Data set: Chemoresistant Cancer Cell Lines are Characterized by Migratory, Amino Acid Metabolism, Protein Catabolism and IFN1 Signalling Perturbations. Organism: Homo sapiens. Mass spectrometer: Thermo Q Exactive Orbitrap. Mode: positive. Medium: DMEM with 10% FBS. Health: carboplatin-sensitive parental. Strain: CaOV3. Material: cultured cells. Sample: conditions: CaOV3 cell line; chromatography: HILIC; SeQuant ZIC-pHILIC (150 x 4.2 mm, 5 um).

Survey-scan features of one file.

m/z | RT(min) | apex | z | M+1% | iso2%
145.979 | 8.37 | 3.0e6 | - | - | -
113.035 | 8.37 | 2.6e6 | - | - | -
144.992 | 8.37 | 2.6e6 | - | - | -
154.050 | 8.37 | 1.5e6 | - | - | -
178.053 | 8.37 | 1.4e6 | - | - | -
145.001 | 8.38 | 2.2e6 | - | - | -
197.129 | 8.40 | 6.3e6 | 1 | 12 | -
157.097 | 8.40 | 1.2e6 | - | - | -
98.024 | 8.41 | 1.4e6 | - | - | -
505.243 | 8.41 | 1.3e6 | - | - | -
145.030 | 8.41 | 9.5e5 | - | - | -
293.113 | 8.43 | 3.2e6 | - | - | -
284.295 | 8.43 | 2.6e6 | - | - | -
372.751 | 8.43 | 1.5e6 | - | - | -
222.087 | 8.43 | 1.4e6 | - | - | -
730.538 | 8.43 | 1.3e6 | - | - | -
85.028 | 8.43 | 9.9e5 | - | - | -
453.188 | 8.45 | 1.5e6 | - | - | -
140.046 | 8.45 | 1.1e6 | - | - | -
180.102 | 8.45 | 9.2e5 | - | - | -
734.564 | 8.46 | 1.4e6 | - | - | -
294.120 | 8.48 | 1.1e6 | - | - | -
176.092 | 8.48 | 9.3e5 | - | - | -
535.248 | 8.49 | 2.9e6 | - | - | -
244.098 | 8.49 | 1.8e6 | - | - | -
390.223 | 8.49 | 1.2e6 | - | - | -
176.038 | 8.51 | 4.9e6 | - | - | -
130.967 | 8.51 | 2.2e6 | - | - | -
258.074 | 8.51 | 2.2e6 | - | - | -
162.113 | 8.51 | 2.0e6 | - | - | -
341.764 | 8.51 | 1.7e6 | - | - | -
267.173 | 8.51 | 1.0e6 | - | - | -
251.078 | 8.52 | 6.1e6 | - | - | -
257.113 | 8.52 | 4.4e6 | - | - | -
220.153 | 8.52 | 3.8e6 | - | - | -
144.994 | 8.52 | 3.0e6 | - | - | -
137.046 | 8.52 | 2.3e6 | - | - | -
515.263 | 8.52 | 1.7e6 | - | - | -
146.993 | 8.52 | 1.3e6 | - | - | -
191.049 | 8.52 | 1.1e6 | - | - | -
537.247 | 8.52 | 1.1e6 | - | - | -
209.104 | 8.54 | 3.9e6 | - | - | -
443.224 | 8.54 | 3.0e6 | - | - | -
218.103 | 8.54 | 1.2e6 | - | - | -
276.728 | 8.54 | 1.0e6 | - | - | -
323.181 | 8.54 | 1.0e6 | - | - | -
536.251 | 8.54 | 1.0e6 | - | - | -
440.149 | 8.55 | 4.0e6 | 1 | 28 | -
355.137 | 8.55 | 1.4e6 | - | - | -
220.082 | 8.57 | 5.1e6 | - | - | -
215.139 | 8.57 | 2.0e6 | - | - | -
239.141 | 8.57 | 1.3e6 | - | - | -
391.284 | 8.57 | 1.2e6 | - | - | -
433.203 | 8.57 | 9.9e5 | - | - | -
214.082 | 8.58 | 5.1e6 | - | - | -
246.114 | 8.58 | 4.7e6 | - | - | -
265.176 | 8.58 | 2.2e6 | - | - | -
387.248 | 8.58 | 1.2e6 | - | - | -
184.097 | 8.60 | 6.1e6 | - | - | -
135.031 | 8.61 | 3.3e6 | - | - | -
324.092 | 8.61 | 2.1e6 | - | - | -
229.272 | 8.61 | 1.7e6 | - | - | -
245.118 | 8.61 | 1.4e6 | - | - | -
419.195 | 8.61 | 1.2e6 | - | - | -
324.826 | 8.61 | 1.1e6 | - | - | -
147.076 | 8.61 | 9.7e5 | - | - | -
90.055 | 8.63 | 4.8e6 | - | - | -
88.022 | 8.63 | 3.5e6 | - | - | -
220.159 | 8.63 | 2.7e6 | - | - | -
439.228 | 8.63 | 2.1e6 | - | - | -
220.070 | 8.63 | 1.6e6 | - | - | -
259.111 | 8.63 | 1.3e6 | - | - | -
324.866 | 8.63 | 9.8e5 | - | - | -
220.089 | 8.64 | 3.4e6 | - | - | -
116.034 | 8.64 | 1.1e6 | - | - | -
260.124 | 8.64 | 9.2e5 | - | - | -
136.023 | 8.66 | 4.0e6 | - | - | -
98.024 | 8.66 | 3.7e6 | - | - | -
447.214 | 8.66 | 3.7e6 | - | - | -
446.217 | 8.66 | 1.2e6 | - | - | -
417.198 | 8.67 | 2.9e6 | - | - | -
477.219 | 8.67 | 2.7e6 | - | - | -
303.034 | 8.67 | 1.9e6 | - | - | -
521.252 | 8.67 | 1.0e6 | - | - | -
174.112 | 8.67 | 1.0e6 | - | - | -
594.209 | 8.69 | 6.3e6 | 1 | 31 | -
158.118 | 8.69 | 3.4e6 | - | - | -
480.900 | 8.69 | 2.6e6 | - | - | -
482.897 | 8.69 | 1.3e6 | - | - | -
165.058 | 8.69 | 1.3e6 | - | - | -
610.217 | 8.69 | 1.0e6 | - | - | -
112.051 | 8.70 | 5.0e6 | - | - | -
220.147 | 8.70 | 4.0e6 | - | - | -
106.087 | 8.70 | 1.6e6 | - | - | -
138.034 | 8.70 | 1.4e6 | - | - | -
121.958 | 8.70 | 9.5e5 | - | - | -
220.029 | 8.72 | 1.9e6 | - | - | -
140.071 | 8.72 | 1.2e6 | - | - | -
391.967 | 8.73 | 3.2e6 | - | - | -
478.901 | 8.73 | 1.8e6 | - | - | -
424.255 | 8.73 | 1.0e6 | - | - | -
184.061 | 8.75 | 1.2e6 | - | - | -
96.056 | 8.75 | 1.2e6 | - | - | -
550.198 | 8.76 | 4.6e6 | - | - | -
353.153 | 8.76 | 3.3e6 | - | - | -
114.037 | 8.76 | 2.3e6 | - | - | -
260.009 | 8.76 | 1.5e6 | - | - | -
409.175 | 8.76 | 1.5e6 | - | - | -
144.936 | 8.76 | 1.0e6 | - | - | -
301.036 | 8.78 | 4.2e6 | - | - | -
481.175 | 8.78 | 4.0e6 | 1 | 31 | -
389.968 | 8.78 | 3.1e6 | - | - | -
138.066 | 8.78 | 2.8e6 | - | - | -
180.077 | 8.78 | 2.6e6 | - | - | -
523.223 | 8.78 | 1.5e6 | - | - | -
417.036 | 8.78 | 1.1e6 | - | - | -
145.004 | 8.78 | 1.1e6 | - | - | -
217.064 | 8.78 | 9.8e5 | - | - | -
353.081 | 8.79 | 4.8e6 | - | - | -
353.162 | 8.79 | 3.9e6 | - | - | -
564.204 | 8.79 | 3.4e6 | - | - | -
646.264 | 8.79 | 2.6e6 | - | - | -
144.992 | 8.79 | 2.4e6 | - | - | -
415.039 | 8.79 | 1.9e6 | - | - | -
391.073 | 8.79 | 1.6e6 | - | - | -
703.573 | 8.79 | 1.2e6 | - | - | -
206.103 | 8.79 | 1.0e6 | - | - | -
767.143 | 8.79 | 9.4e5 | - | - | -
353.302 | 8.79 | 9.2e5 | - | - | -
353.058 | 8.81 | 2.3e6 | - | - | -
758.568 | 8.82 | 3.7e6 | - | - | -
336.109 | 8.82 | 1.8e6 | - | - | -
174.132 | 8.82 | 1.4e6 | - | - | -
174.059 | 8.82 | 1.4e6 | - | - | -
91.055 | 8.84 | 5.4e6 | - | - | -
708.227 | 8.84 | 4.2e6 | 1 | 22 | -
88.278 | 8.84 | 2.5e6 | - | - | -
91.052 | 8.84 | 2.2e6 | - | - | -
687.213 | 8.84 | 1.9e6 | - | - | -
128.053 | 8.84 | 1.2e6 | - | - | -
762.588 | 8.84 | 1.1e6 | - | - | -
276.128 | 8.84 | 1.0e6 | - | - | -
398.174 | 8.85 | 2.0e6 | - | - | -
565.208 | 8.85 | 1.1e6 | - | - | -
221.092 | 8.87 | 2.3e6 | - | - | -
311.122 | 8.88 | 1.1e6 | - | - | -
647.267 | 8.90 | 1.3e6 | - | - | -
704.520 | 8.90 | 1.0e6 | - | - | -
353.201 | 8.91 | 1.5e6 | - | - | -
668.245 | 8.91 | 1.2e6 | - | - | -
166.050 | 8.93 | 5.8e6 | - | - | -
291.127 | 8.93 | 5.0e6 | 1 | 16 | -
222.079 | 8.93 | 1.5e6 | - | - | -
148.039 | 8.93 | 1.2e6 | - | - | -
484.211 | 8.93 | 9.7e5 | - | - | -
188.055 | 8.94 | 4.5e6 | - | - | -
206.086 | 8.94 | 1.7e6 | - | - | -
85.028 | 8.94 | 1.5e6 | - | - | -
730.537 | 8.94 | 1.1e6 | - | - | -
414.781 | 8.94 | 1.0e6 | - | - | -
203.103 | 8.94 | 1.0e6 | - | - | -
296.134 | 8.96 | 6.7e6 | 1 | 14 | -
370.155 | 8.96 | 3.3e6 | - | - | -
518.196 | 8.96 | 2.2e6 | - | - | -
256.101 | 8.96 | 1.9e6 | - | - | -
145.001 | 8.96 | 1.6e6 | - | - | -
178.053 | 8.96 | 1.5e6 | - | - | -
173.081 | 8.96 | 1.4e6 | - | - | -
383.217 | 8.96 | 1.3e6 | - | - | -
238.074 | 8.96 | 9.8e5 | - | - | -
680.248 | 8.97 | 4.0e6 | 1 | 33 | 17
144.994 | 8.97 | 2.7e6 | - | - | -
210.076 | 8.97 | 1.2e6 | - | - | -
100.112 | 8.97 | 1.2e6 | - | - | -
732.553 | 8.99 | 4.1e6 | - | - | -
702.229 | 8.99 | 3.8e6 | - | - | -
322.176 | 8.99 | 2.4e6 | - | - | -
214.100 | 8.99 | 1.3e6 | - | - | -
159.065 | 8.99 | 9.6e5 | - | - | -
190.108 | 9.00 | 1.1e6 | - | - | -
152.057 | 9.02 | 2.5e6 | - | - | -
290.060 | 9.02 | 9.6e5 | - | - | -
218.103 | 9.03 | 2.9e6 | - | - | -
162.985 | 9.03 | 1.8e6 | - | - | -
144.998 | 9.03 | 1.5e6 | - | - | -
788.609 | 9.03 | 1.4e6 | - | - | -
328.192 | 9.03 | 1.1e6 | - | - | -
137.065 | 9.03 | 1.0e6 | - | - | -
215.103 | 9.03 | 1.0e6 | - | - | -
813.682 | 9.03 | 9.7e5 | - | - | -
86.060 | 9.05 | 4.4e6 | - | - | -
390.061 | 9.05 | 2.0e6 | - | - | -
208.097 | 9.05 | 1.8e6 | - | - | -
328.172 | 9.05 | 1.5e6 | - | - | -
120.066 | 9.05 | 1.1e6 | - | - | -
472.377 | 9.05 | 9.3e5 | - | - | -
90.055 | 9.06 | 3.9e6 | - | - | -
128.071 | 9.06 | 3.3e6 | - | - | -
200.092 | 9.06 | 2.6e6 | - | - | -
703.232 | 9.06 | 1.6e6 | - | - | -
104.071 | 9.06 | 1.6e6 | - | - | -
219.077 | 9.06 | 1.4e6 | - | - | -
250.129 | 9.06 | 1.3e6 | - | - | -
431.087 | 9.06 | 1.2e6 | - | - | -
196.061 | 9.06 | 1.2e6 | - | - | -
356.818 | 9.06 | 1.1e6 | - | - | -
147.121 | 9.06 | 9.3e5 | - | - | -
366.094 | 9.08 | 1.9e6 | - | - | -
144.936 | 9.08 | 9.7e5 | - | - | -
139.043 | 9.10 | 3.6e6 | - | - | -
677.252 | 9.10 | 3.2e6 | 1 | 33 | -
338.166 | 9.10 | 1.5e6 | - | - | -
146.993 | 9.10 | 1.2e6 | - | - | -
227.677 | 9.10 | 1.0e6 | - | - | -
162.091 | 9.10 | 9.3e5 | - | - | -
539.228 | 9.11 | 2.6e6 | 1 | 45 | -
357.917 | 9.11 | 1.3e6 | - | - | -
212.074 | 9.11 | 1.2e6 | - | - | -
144.973 | 9.13 | 2.0e6 | - | - | -
328.107 | 9.13 | 1.9e6 | - | - | -
189.069 | 9.13 | 1.6e6 | - | - | -
132.965 | 9.13 | 1.2e6 | - | - | -
493.219 | 9.13 | 1.1e6 | - | - | -
311.133 | 9.13 | 9.9e5 | - | - | -
330.119 | 9.16 | 5.5e6 | - | - | -
191.078 | 9.16 | 3.2e6 | - | - | -
174.076 | 9.16 | 2.6e6 | - | - | -
158.081 | 9.16 | 2.3e6 | - | - | -
228.098 | 9.16 | 1.7e6 | - | - | -
176.071 | 9.16 | 1.5e6 | - | - | -
205.064 | 9.16 | 9.5e5 | - | - | -
144.066 | 9.17 | 6.2e6 | - | - | -
192.087 | 9.17 | 3.5e6 | - | - | -
186.076 | 9.17 | 3.5e6 | - | - | -
377.174 | 9.17 | 2.4e6 | - | - | -
643.268 | 9.17 | 2.1e6 | - | - | -
505.243 | 9.17 | 1.9e6 | - | - | -
176.092 | 9.17 | 1.4e6 | - | - | -
561.209 | 9.17 | 1.2e6 | - | - | -
210.899 | 9.17 | 1.2e6 | - | - | -
405.823 | 9.17 | 1.1e6 | - | - | -
150.113 | 9.19 | 2.3e6 | - | - | -
138.055 | 9.19 | 1.8e6 | - | - | -
144.967 | 9.19 | 1.6e6 | - | - | -
230.158 | 9.19 | 1.5e6 | - | - | -
503.119 | 9.19 | 1.4e6 | - | - | -
117.055 | 9.19 | 1.1e6 | - | - | -
383.181 | 9.19 | 1.0e6 | - | - | -
147.001 | 9.19 | 9.9e5 | - | - | -
162.076 | 9.20 | 4.2e6 | - | - | -
156.066 | 9.20 | 2.9e6 | - | - | -
142.069 | 9.20 | 1.0e6 | - | - | -
331.123 | 9.20 | 9.7e5 | - | - | -
121.966 | 9.22 | 3.4e6 | - | - | -
349.265 | 9.22 | 3.2e6 | 2 | 41 | -
141.114 | 9.22 | 2.4e6 | - | - | -
184.097 | 9.22 | 1.9e6 | - | - | -
355.918 | 9.22 | 1.4e6 | - | - | -
144.102 | 9.22 | 1.2e6 | - | - | -
318.141 | 9.22 | 1.1e6 | - | - | -
144.962 | 9.23 | 2.1e6 | - | - | -
145.004 | 9.23 | 1.6e6 | - | - | -
446.850 | 9.23 | 1.5e6 | - | - | -
126.066 | 9.23 | 1.3e6 | - | - | -
146.960 | 9.23 | 1.0e6 | - | - | -
462.350 | 9.23 | 9.4e5 | - | - | -
326.157 | 9.25 | 1.3e6 | - | - | -
114.034 | 9.26 | 5.0e6 | - | - | -
123.964 | 9.26 | 2.0e6 | - | - | -
276.728 | 9.26 | 1.1e6 | - | - | -
233.927 | 9.26 | 9.5e5 | - | - | -
114.100 | 9.28 | 5.5e6 | - | - | -
167.076 | 9.28 | 1.1e6 | - | - | -
114.035 | 9.29 | 6.4e6 | - | - | -
279.131 | 9.29 | 6.2e6 | - | - | -
398.876 | 9.29 | 2.7e6 | - | - | -
86.071 | 9.29 | 2.0e6 | - | - | -
113.452 | 9.29 | 1.8e6 | - | - | -
114.685 | 9.29 | 1.8e6 | - | - | -
227.095 | 9.29 | 1.8e6 | - | - | -
377.979 | 9.29 | 1.7e6 | - | - | -
144.967 | 9.29 | 1.4e6 | - | - | -
175.987 | 9.31 | 3.8e6 | - | - | -
136.048 | 9.31 | 2.8e6 | - | - | -
202.999 | 9.31 | 1.3e6 | - | - | -
144.970 | 9.32 | 2.9e6 | - | - | -
259.140 | 9.32 | 2.1e6 | - | - | -
306.951 | 9.32 | 1.4e6 | - | - | -
566.402 | 9.32 | 1.4e6 | - | - | -
387.249 | 9.32 | 9.2e5 | - | - | -
340.235 | 9.34 | 6.9e6 | 1 | 18 | -
396.878 | 9.34 | 6.1e6 | - | - | -
394.880 | 9.34 | 4.8e6 | - | - | -
402.105 | 9.34 | 3.2e6 | - | - | -
309.944 | 9.34 | 2.2e6 | - | - | -
379.977 | 9.34 | 1.7e6 | - | - | -
487.810 | 9.34 | 1.5e6 | - | - | -
483.813 | 9.34 | 1.2e6 | - | - | -
158.118 | 9.35 | 4.4e6 | - | - | -
177.986 | 9.35 | 1.9e6 | - | - | -
291.028 | 9.35 | 1.2e6 | - | - | -
103.959 | 9.35 | 9.2e5 | - | - | -
486.292 | 9.37 | 5.9e6 | 1 | 25 | -
339.141 | 9.37 | 4.5e6 | - | - | -
485.811 | 9.37 | 2.2e6 | - | - | -
86.071 | 9.37 | 2.0e6 | - | - | -
192.138 | 9.37 | 1.8e6 | - | - | -
194.118 | 9.37 | 1.6e6 | - | - | -
332.156 | 9.37 | 1.4e6 | - | - | -
121.958 | 9.38 | 1.2e6 | - | - | -
411.173 | 9.40 | 2.2e6 | - | - | -
429.196 | 9.40 | 1.8e6 | - | - | -
279.145 | 9.40 | 1.8e6 | - | - | -
469.135 | 9.40 | 1.4e6 | - | - | -
425.170 | 9.40 | 1.3e6 | - | - | -
340.281 | 9.40 | 1.1e6 | - | - | -
472.376 | 9.41 | 9.7e5 | - | - | -
226.082 | 9.43 | 4.6e6 | - | - | -
147.978 | 9.43 | 1.6e6 | - | - | -
144.962 | 9.43 | 1.5e6 | - | - | -
145.004 | 9.44 | 2.0e6 | - | - | -
233.927 | 9.44 | 1.0e6 | - | - | -
276.728 | 9.44 | 9.5e5 | - | - | -
324.826 | 9.44 | 9.4e5 | - | - | -
170.092 | 9.46 | 1.5e6 | - | - | -
258.134 | 9.46 | 1.1e6 | - | - | -
214.064 | 9.47 | 3.3e6 | - | - | -
335.106 | 9.47 | 3.2e6 | - | - | -
505.244 | 9.47 | 2.8e6 | - | - | -
191.085 | 9.47 | 2.8e6 | - | - | -
208.064 | 9.47 | 2.6e6 | - | - | -
313.114 | 9.47 | 2.2e6 | - | - | -
91.054 | 9.47 | 1.6e6 | - | - | -
144.959 | 9.47 | 1.3e6 | - | - | -
298.115 | 9.49 | 4.8e6 | - | - | -
174.022 | 9.49 | 4.1e6 | - | - | -
224.128 | 9.49 | 2.5e6 | - | - | -
103.959 | 9.49 | 1.0e6 | - | - | -
320.151 | 9.49 | 1.0e6 | - | - | -
786.600 | 9.50 | 4.5e6 | 1 | 58 | -
205.064 | 9.50 | 2.8e6 | - | - | -
527.225 | 9.50 | 2.7e6 | - | - | -
174.113 | 9.50 | 1.8e6 | - | - | -
383.181 | 9.50 | 1.8e6 | - | - | -
120.072 | 9.50 | 1.7e6 | - | - | -
201.087 | 9.50 | 1.6e6 | - | - | -
481.213 | 9.50 | 1.5e6 | - | - | -
397.103 | 9.50 | 1.2e6 | - | - | -
186.076 | 9.50 | 1.2e6 | - | - | -
456.126 | 9.50 | 1.2e6 | - | - | -
758.568 | 9.52 | 3.1e6 | 1 | 48 | -
192.069 | 9.52 | 2.3e6 | - | - | -
760.584 | 9.53 | 6.2e6 | 1 | 52 | 14
609.283 | 9.53 | 5.4e6 | 1 | 29 | -
180.102 | 9.53 | 3.9e6 | - | - | -
732.553 | 9.53 | 3.6e6 | - | - | -
237.087 | 9.53 | 3.6e6 | - | - | -
277.147 | 9.53 | 1.9e6 | - | - | -
366.166 | 9.53 | 1.5e6 | - | - | -
301.172 | 9.53 | 1.0e6 | - | - | -
214.091 | 9.55 | 5.6e6 | - | - | -
113.035 | 9.55 | 1.5e6 | - | - | -
788.610 | 9.55 | 1.2e6 | - | - | -
214.100 | 9.55 | 1.2e6 | - | - | -
333.112 | 9.55 | 1.1e6 | - | - | -
459.234 | 9.56 | 1.8e6 | - | - | -
392.175 | 9.56 | 1.6e6 | - | - | -
784.583 | 9.56 | 1.1e6 | - | - | -
91.054 | 9.58 | 3.8e6 | - | - | -
332.111 | 9.58 | 2.8e6 | - | - | -
733.556 | 9.59 | 1.8e6 | - | - | -
120.066 | 9.61 | 6.1e6 | - | - | -
120.093 | 9.61 | 4.1e6 | - | - | -
522.147 | 9.62 | 1.8e6 | - | - | -
257.017 | 9.62 | 1.5e6 | - | - | -
120.096 | 9.64 | 3.6e6 | - | - | -
685.226 | 9.64 | 2.4e6 | - | - | -
521.152 | 9.65 | 1.6e6 | - | - | -
165.008 | 9.67 | 3.2e6 | - | - | -
167.175 | 9.67 | 3.1e6 | - | - | -
538.313 | 9.67 | 2.1e6 | - | - | -
331.185 | 9.67 | 1.8e6 | - | - | -
618.422 | 9.67 | 1.6e6 | - | - | -
91.054 | 9.68 | 7.0e6 | - | - | -
255.019 | 9.68 | 3.3e6 | - | - | -
392.255 | 9.68 | 2.7e6 | - | - | -
120.088 | 9.70 | 6.9e6 | - | - | -
120.046 | 9.70 | 3.2e6 | - | - | -
132.053 | 9.70 | 2.3e6 | - | - | -
785.148 | 9.71 | 2.6e6 | - | - | -
148.076 | 9.71 | 1.9e6 | - | - | -
271.033 | 9.73 | 4.5e6 | - | - | -
520.148 | 9.73 | 4.3e6 | - | - | -
121.078 | 9.73 | 3.4e6 | - | - | -
228.009 | 9.73 | 2.3e6 | - | - | -
416.060 | 9.73 | 2.2e6 | - | - | -
562.155 | 9.73 | 2.1e6 | - | - | -
92.058 | 9.73 | 1.4e6 | - | - | -
397.076 | 9.73 | 1.3e6 | - | - | -
683.646 | 9.73 | 1.3e6 | - | - | -
